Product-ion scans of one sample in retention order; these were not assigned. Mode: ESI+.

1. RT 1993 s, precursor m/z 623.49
171.0058 5
185.0995 6
195.0818 5
197.1293 7
199.1216 8
203.1243 5
211.1657 5
213.1011 4
225.0370 5
237.2344 7
239.0460 5
269.1727 14
293.1436 4
313.3013 36
335.2458 18
336.1674 17
337.2665 100
338.1508 7
339.2499 12
361.2468 7
362.3434 6
367.2045 6

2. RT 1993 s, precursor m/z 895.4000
329.0311 2
330.1788 2
385.2565 4
505.1765 4
680.2853 3
695.4147 100
696.5336 19
831.4123 17
832.3738 10
833.4124 4
876.3170 59
877.3613 14
878.3299 3

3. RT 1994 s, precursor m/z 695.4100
197.2002 22
199.0708 21
201.2052 9
205.0398 11
209.1884 15
211.2050 14
213.1455 12
214.9012 7
217.2393 9
219.2293 9
223.1691 8
225.1792 14
228.1493 11
237.2169 19
239.1130 19
241.1506 7
253.1448 11
267.1274 8
294.2122 11
367.2408 26
385.2980 100
413.3264 8

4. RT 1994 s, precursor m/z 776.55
478.3407 6
496.4212 3
498.3771 2
516.3598 4
574.8441 3
575.4694 22
576.4567 9
743.6108 16
744.5323 100
745.5257 43

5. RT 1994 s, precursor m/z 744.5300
236.1606 3
249.1326 6
466.2781 38
467.2593 11
476.3744 2
478.2830 68
479.2883 17
484.2822 100
485.2250 31
494.4553 2
496.2851 63
497.4330 14

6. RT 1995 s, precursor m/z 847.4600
269.2154 3
359.2633 5
361.3405 23
362.3801 4
645.3844 36
646.4279 26
647.4562 100
648.5071 15
783.3120 2
784.4083 12
785.4882 7

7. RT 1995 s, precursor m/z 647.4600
183.0385 3
185.1724 5
187.0212 4
191.1337 5
197.0841 5
198.9156 4
200.9950 4
203.0895 13
211.1078 6
213.1560 4
225.1057 3
241.2789 4
317.2202 3
319.3060 3
337.3178 10
359.2149 16
360.2086 14
361.2917 100
362.3232 11
385.2855 3
386.1359 3
387.2996 7

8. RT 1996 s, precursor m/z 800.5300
313.2338 10
314.2389 3
484.3370 2
498.3792 2
502.3550 6
516.3667 4
520.4388 3
599.4460 42
600.4294 17
601.4614 3
768.4800 100
769.5514 48

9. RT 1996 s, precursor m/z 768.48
236.1702 5
249.1692 9
399.2241 2
400.2801 2
466.3473 45
467.3463 7
484.2276 100
485.3271 20
502.3350 87
503.4456 26
520.3972 79
521.3971 23
538.3463 6
593.5054 2
632.6351 3
633.3601 3
758.5480 3

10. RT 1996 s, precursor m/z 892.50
265.0595 3
285.1104 4
309.0925 5
329.0878 9
353.1371 6
397.1281 7
441.2210 5
485.1108 3
529.1585 2
573.3493 2
617.1985 2
679.2466 6
787.2696 2
829.3058 10
830.3489 4
831.5139 4
875.3682 100
876.4017 15

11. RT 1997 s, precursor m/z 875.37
265.0718 17
285.0659 42
308.9860 48
329.0355 100
353.2074 36
355.2424 17
372.8104 13
397.2582 31
399.2861 11
485.1496 54
529.1136 19
549.3812 46
567.5025 17
573.0623 17
593.1715 16
611.6155 13
679.3345 63
743.2408 12
787.7653 38
831.1999 96
837.3555 19
857.1595 35

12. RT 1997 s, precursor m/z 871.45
269.1624 3
385.2377 24
386.2033 5
505.1534 3
669.4233 34
670.4094 17
671.4327 100
672.4090 23
807.4484 7
808.4383 11
809.4578 5

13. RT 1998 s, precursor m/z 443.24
399.1385 100
400.1693 29
413.1130 14
414.1556 4
415.1460 6

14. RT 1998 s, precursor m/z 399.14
263.1183 2
325.1120 2
329.2332 2
355.0797 62
356.1424 22
369.2715 6
371.2550 8
372.2970 5
383.4204 2
399.1446 100

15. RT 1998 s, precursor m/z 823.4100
313.2742 3
335.2222 5
336.2968 2
337.3708 9
361.1923 2
621.3577 33
622.5976 31
623.4532 100
624.5300 10
719.3756 3
760.4955 6
761.4623 3

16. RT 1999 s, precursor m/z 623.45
181.1463 4
183.1616 5
185.1256 6
187.1686 4
199.2055 11
201.0488 8
203.0356 4
211.1235 5
212.9828 4
223.0963 5
225.1181 6
236.9943 5
239.2611 5
261.1390 4
263.2179 5
269.2035 6
313.2822 44
335.3010 20
336.3356 21
337.3202 100
339.1334 17
361.2833 10

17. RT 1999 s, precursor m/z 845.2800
269.2093 3
359.1901 9
361.2918 8
385.1604 3
643.4261 13
645.3466 100
646.4254 3
781.3881 11
782.4400 9
783.4926 31

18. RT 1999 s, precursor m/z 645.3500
197.0662 5
199.1817 11
201.2230 14
203.1110 13
211.0869 4
212.7793 6
225.0523 6
227.0337 4
241.2818 4
267.1685 12
269.2372 16
281.3202 4
285.0347 4
293.0878 4
335.0336 6
343.3458 4
359.2017 99
361.2751 100
385.2595 34
386.3189 8
387.2863 16
413.3292 5

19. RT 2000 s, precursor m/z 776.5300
478.3431 6
484.3135 2
496.3637 3
516.2588 3
575.4969 24
576.4593 9
743.4830 15
744.4982 100
745.4822 45

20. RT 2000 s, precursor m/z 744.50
236.0582 3
249.1469 8
375.3627 3
466.2091 42
467.3558 8
476.3337 2
477.4291 10
478.3541 78
479.3303 16
484.2680 100
485.3286 34
486.2438 2
494.3216 3
495.4791 9
496.3465 59
497.3630 15

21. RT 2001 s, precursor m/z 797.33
311.3448 5
313.3662 16
595.5181 11
596.4333 12
597.4056 100
735.4601 4

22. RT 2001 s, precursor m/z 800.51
313.2465 10
314.2925 2
498.3904 3
502.3363 6
516.3416 3
520.3505 3
598.7980 4
599.4736 48
600.5082 18
601.4415 4
768.4885 100
769.4643 48

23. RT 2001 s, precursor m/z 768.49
249.0638 6
399.0896 6
466.2709 36
467.3666 5
484.2333 100
485.2757 18
502.3107 86
503.4018 22
520.3973 75
521.3307 21
538.3852 2
632.5342 3
672.2751 2
712.5699 2

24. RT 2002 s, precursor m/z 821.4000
269.1536 4
333.2266 5
335.2283 15
337.2415 2
361.3456 8
619.4151 35
620.4258 23
621.3918 100
622.5737 4
757.4089 4
758.4025 8
759.4349 21

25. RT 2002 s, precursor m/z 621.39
171.1717 5
173.1429 4
174.9951 5
185.1608 3
201.1526 6
203.2082 4
213.0939 6
241.1030 5
243.2510 13
245.1677 4
261.1348 5
263.3045 3
269.3046 22
287.1259 4
311.3616 7
333.3536 17
334.2552 12
335.2200 100
337.3939 29
361.3219 38
362.2858 6
363.3140 4

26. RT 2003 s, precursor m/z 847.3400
269.2013 4
359.2306 11
360.3670 4
361.2238 19
362.3003 3
385.3425 2
481.2998 2
645.3777 100
646.4023 44
647.4271 95
783.3435 14
784.4315 12
785.5354 5

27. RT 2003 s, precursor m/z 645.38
185.1030 6
199.1820 9
200.9674 8
211.0852 7
213.1521 5
215.1456 6
221.1953 5
225.1086 9
241.1536 5
243.2196 5
267.2133 23
269.1602 26
277.0736 5
293.2940 8
335.2861 6
343.3293 6
359.2797 90
361.3578 100
362.3304 8
385.3093 35
386.7648 12
387.4695 5

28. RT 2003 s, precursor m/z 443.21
399.1225 100
400.2441 34
413.2352 15
414.2455 5
415.2511 6
427.1843 2

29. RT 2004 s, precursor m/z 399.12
263.0575 2
327.1184 5
355.0971 100
356.1814 31
369.1949 6
370.4026 5
371.2348 20
372.1770 5
383.0452 5

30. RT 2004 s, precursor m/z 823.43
269.2642 3
335.3328 9
336.2564 3
337.3196 10
361.2822 3
621.4122 80
622.5420 40
623.4666 100
719.4374 3
759.3184 5
760.4166 6
761.3922 3

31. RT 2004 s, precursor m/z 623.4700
183.1314 6
184.9742 6
195.1098 5
199.1597 10
201.1487 6
209.1876 11
213.1324 5
239.0163 8
243.1779 9
244.2727 6
269.3344 11
293.1360 8
297.0507 5
313.3509 38
335.2823 33
336.3420 29
337.3068 100
338.2641 12
339.1559 23
347.2533 5
361.2618 12
362.3876 9

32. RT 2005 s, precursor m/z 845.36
269.1474 3
359.3369 9
361.2664 9
385.2314 3
643.4324 14
644.5912 11
645.4277 100
646.5056 7
781.4135 15
782.4037 12
783.4107 23

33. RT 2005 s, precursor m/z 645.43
175.0172 5
183.0020 5
185.2018 6
187.0057 12
197.0807 15
199.1205 12
201.1630 11
203.1659 19
213.2152 5
239.2724 5
243.0876 9
247.1223 5
267.2160 18
269.2597 23
333.1873 7
357.2537 6
359.2616 100
361.2454 87
362.4031 5
385.2839 34
386.2910 5
414.9603 6

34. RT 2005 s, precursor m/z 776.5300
478.3196 5
484.3809 3
496.4066 4
498.3237 2
516.3283 3
575.4316 28
576.4873 9
743.4960 21
744.4797 100
745.5156 43

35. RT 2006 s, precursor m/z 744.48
236.2074 2
249.0675 7
375.2465 3
466.2415 38
467.3546 14
476.3712 5
477.3373 11
478.3290 70
479.4233 17
484.2574 100
485.2421 38
486.2842 3
494.3104 7
495.2737 8
496.3129 69
497.4254 16

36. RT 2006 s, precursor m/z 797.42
311.2777 5
313.2048 17
595.4497 4
596.5474 19
597.4205 100
598.3677 3
693.3729 2
734.3594 3
735.4855 5

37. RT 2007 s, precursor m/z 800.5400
313.2580 11
484.3303 2
498.3648 2
502.4305 6
516.3963 3
520.3765 4
597.4794 4
599.4224 60
600.4907 22
601.4599 6
768.4511 100
769.4623 51

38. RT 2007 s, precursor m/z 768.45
236.2216 4
249.1431 5
250.2477 3
399.2599 2
466.3922 47
467.3885 10
484.2318 100
485.3586 22
502.3699 82
503.4234 21
520.3369 85
521.4216 15
538.2405 3
580.2524 2
698.4263 2

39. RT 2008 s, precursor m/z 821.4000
269.2625 4
333.2664 5
335.2558 14
337.2803 4
361.3387 7
619.4037 39
620.4149 21
621.4101 100
622.4955 3
757.3438 4
758.4171 9
759.4233 15

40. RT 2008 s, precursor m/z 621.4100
171.0809 5
185.1369 6
197.1098 3
201.1463 5
203.0963 11
209.0028 3
211.1163 5
227.0896 4
243.2051 14
245.2955 4
261.2677 4
267.1051 3
269.1723 18
311.2774 6
333.2620 10
334.3746 12
335.2951 100
337.3042 36
361.2610 51
362.2986 7
385.1719 4
529.5065 4

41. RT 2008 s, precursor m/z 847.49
267.1586 2
269.2375 5
359.2817 11
360.2690 5
361.2581 19
362.3370 2
385.3103 2
645.4238 94
646.4139 54
647.4490 100
648.4706 14
783.3240 5
784.4706 9
785.4415 6

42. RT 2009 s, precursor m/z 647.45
181.1220 10
201.2213 11
203.2041 13
204.2113 10
213.1161 10
215.1853 8
245.2650 9
251.2880 9
267.2377 12
268.0762 9
269.1976 31
270.2111 12
319.2391 10
337.2962 13
359.2394 38
360.1862 31
361.2353 100
362.3884 27
363.3244 14
385.1642 8
386.2364 12
389.2285 26

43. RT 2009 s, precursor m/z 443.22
399.1432 100
400.1549 35
413.1512 18
414.2301 5
415.1933 6
427.2524 3

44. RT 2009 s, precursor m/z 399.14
263.1100 7
329.1012 3
355.0378 100
356.1145 33
369.1295 10
370.1583 5
371.1444 12
383.2120 3

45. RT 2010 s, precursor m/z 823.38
269.1339 3
335.2660 13
336.3575 3
337.2452 10
361.2532 5
621.3907 91
622.4584 43
623.4517 100
719.4288 3
759.5143 4
760.4454 4
761.4341 3

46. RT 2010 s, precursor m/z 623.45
182.9678 5
185.1745 9
199.1171 6
201.0617 5
208.9984 8
223.1350 5
226.9982 4
241.2752 5
243.1212 9
262.1955 6
269.2061 14
289.1506 4
297.2902 4
311.1623 5
313.1397 36
335.3062 32
336.3569 48
337.3467 100
338.3422 10
339.3946 12
361.2695 14
362.2790 12

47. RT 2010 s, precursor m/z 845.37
359.2164 9
361.1572 10
385.2382 3
643.3948 15
645.3319 100
646.4152 3
781.3780 9
782.3846 11
783.3989 20

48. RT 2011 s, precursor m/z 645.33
183.1050 6
197.1402 10
199.1971 11
201.0926 5
203.1864 18
211.0462 15
213.1198 11
236.2122 5
237.0875 5
241.2331 5
243.2047 5
257.2455 6
267.1404 22
269.2436 28
273.2018 6
285.2670 5
359.2941 100
361.3125 76
385.2632 47
386.3616 8
387.3132 9
553.3455 8

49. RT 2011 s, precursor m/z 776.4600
478.3778 6
484.3281 3
496.3810 3
498.3056 3
516.3141 3
573.4055 2
575.4094 32
576.5139 11
743.3961 32
744.4915 100
745.4736 43

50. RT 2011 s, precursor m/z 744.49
236.0314 4
249.1149 8
466.3436 41
467.3449 13
476.3788 9
477.2729 12
478.3419 76
479.3445 20
484.3326 100
485.3824 37
494.4446 6
495.4609 19
496.3827 60
497.4509 12

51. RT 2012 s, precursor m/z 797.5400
311.2755 5
313.2448 17
595.4760 4
596.6554 22
597.4551 100
598.4426 19
734.5457 3
735.4446 4

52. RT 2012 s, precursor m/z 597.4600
213.1253 3
267.2370 3
293.3071 3
309.2561 4
310.2424 5
311.2688 22
313.1997 100
337.3300 8
339.2358 11
367.3622 12

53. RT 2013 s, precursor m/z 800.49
313.2010 11
314.2720 3
341.3539 2
484.3160 2
498.4119 2
502.3313 7
516.3463 3
520.4326 3
597.4710 4
598.7449 9
599.4874 67
600.4982 25
768.4436 100
769.4485 44

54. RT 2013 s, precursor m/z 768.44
236.2176 3
249.0315 6
466.3375 41
467.3793 11
484.2902 100
485.3264 18
502.3120 79
503.2563 26
520.3549 82
521.4551 16
538.3374 3
539.2796 2
672.5654 3

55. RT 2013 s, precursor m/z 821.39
243.2174 3
269.2286 3
333.2982 7
334.3608 3
335.2393 16
337.4029 3
361.1450 7
619.4645 47
620.6091 34
621.4663 100
622.5778 4
757.3943 4
758.3949 10
759.4506 14

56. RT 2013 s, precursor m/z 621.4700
171.1826 3
173.0345 3
185.1143 3
189.1693 3
199.2279 3
200.9573 4
203.1412 5
204.1905 3
241.2610 4
243.1497 17
267.3074 3
269.1550 16
317.3408 4
333.2724 12
334.1825 13
335.1832 100
336.6506 6
337.3344 20
361.1984 36
362.2548 9
363.2848 3
529.5883 3

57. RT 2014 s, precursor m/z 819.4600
269.2279 2
333.2079 14
335.2841 3
361.2938 7
619.3648 100
620.4742 14
756.4164 5
757.4781 34

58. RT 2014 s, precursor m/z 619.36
171.0886 4
185.0588 5
187.1623 6
189.0858 4
197.1666 5
199.0536 6
201.0855 5
203.1706 10
211.1293 4
213.0660 6
241.1623 14
259.1007 5
267.1233 3
269.2551 21
309.2001 3
333.2648 100
335.3109 22
343.2503 3
359.2911 8
361.2489 30
385.2172 3
455.4323 5

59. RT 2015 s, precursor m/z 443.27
399.1281 100
400.1311 35
413.2035 13
414.2726 5
415.2122 5
427.2025 3

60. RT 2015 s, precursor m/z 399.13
263.1190 5
328.0392 5
355.0623 100
356.1460 24
357.1945 3
369.1838 6
370.1276 3
371.1298 17
372.0868 6
382.8326 3
383.8266 3

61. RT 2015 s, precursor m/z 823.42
335.2509 11
336.1758 4
337.2323 8
361.3009 4
362.2961 2
619.3571 3
621.4160 75
622.4590 56
623.4378 100
624.4688 4
719.4376 2
760.4904 8
761.5186 2

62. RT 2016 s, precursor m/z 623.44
173.1763 7
184.9959 12
197.1541 6
201.1464 11
203.2103 9
213.1394 5
221.0780 6
243.1022 8
269.1444 10
270.2146 10
297.2224 6
313.3005 29
319.1954 7
335.2048 61
336.1976 64
337.2909 100
338.3197 26
339.2672 9
361.3077 10
362.2506 20
363.3291 7
365.4313 12

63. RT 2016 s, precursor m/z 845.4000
267.1032 2
269.2335 3
359.2338 10
361.2488 12
385.1909 3
643.3676 17
644.6840 25
645.4530 100
646.5069 19
781.4731 5
782.4193 15
783.3972 18

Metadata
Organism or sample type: Ostreococcus marinus
MS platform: LTQ XL
Preparation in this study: Total lipid extracts of phytoplankton cultures analysed by LC-MS on an LTQ XL in positive ion mode.
Study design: Total lipid extracts of five marine eukaryotic phytoplankton cultures were profiled by intact polar lipid mass spectrometry in positive mode. The design compares lipid profiles across different phytoplankton species, with one Pelagomonas culture grown without iron.
Sample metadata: method: LTQ XL, positive mode; extract: total lipid extract
Data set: Eukaryotic marine phytoplankton cultures total lipid extracts positive mode
Keywords: intact polar lipids, eukaryotic marine phytoplankton, phytoplankton cultures, lipids
MassIVE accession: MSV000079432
